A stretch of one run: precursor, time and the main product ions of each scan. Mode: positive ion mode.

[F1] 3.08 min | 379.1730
379.175|999 319.154|472 121.104|427 93.072|345 177.125|281 321.166|277 301.163|247 237.149|201 135.092|135 81.071|133

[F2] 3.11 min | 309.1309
309.134|999 249.114|148 247.129|119 107.085|107 131.943|107 250.116|105 147.118|98 251.194|79 289.230|75 293.210|75

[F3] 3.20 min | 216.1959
216.197|999 174.183|227 156.974|166 151.856|138 198.196|135 175.191|117 140.992|106 158.003|103 154.998|96 103.043|92

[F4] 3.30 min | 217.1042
217.103|999 158.158|139 91.055|122 151.146|96 151.941|93 159.106|76

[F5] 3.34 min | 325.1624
325.159|999 323.182|390 265.136|215 123.115|84 206.125|82 105.086|72 205.118|70 147.120|69 89.057|67 267.262|67

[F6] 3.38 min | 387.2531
369.239|999 387.250|695 351.233|511 265.181|433 323.233|327 199.148|271 147.115|268 79.055|259 93.071|252 149.138|233

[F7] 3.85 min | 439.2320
439.231|999 437.249|390 199.167|230 379.203|156 377.233|127 95.088|87 437.193|81 378.202|75 380.209|66 317.206|57

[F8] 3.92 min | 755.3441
753.498|999 755.346|978 253.196|275 753.367|190 313.218|74 143.086|66 254.196|63 635.306|62 515.263|60 453.265|58

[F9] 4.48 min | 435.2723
347.183|999 435.274|326 348.185|189 89.060|177 133.084|140 417.265|131 182.056|121 335.184|86 375.251|64 418.272|62

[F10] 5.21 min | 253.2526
141.128|999 253.254|662 81.070|357 109.102|182 123.115|182 97.100|173 142.131|119 169.157|116 95.084|109 235.245|87

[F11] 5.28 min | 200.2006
200.197|999 97.102|291 118.978|129 141.995|119 109.099|108 182.185|90 83.084|47

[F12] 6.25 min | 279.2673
279.268|999 83.048|132 95.085|120 155.114|75 161.131|63 207.111|58 262.259|57 144.055|55 91.055|51 179.149|51

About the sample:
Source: Homo sapiens
Mass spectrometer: maXis
Material: feces (swab extract)
Extract: 90% ethanol
Study: AMG 500 09202016
Tags: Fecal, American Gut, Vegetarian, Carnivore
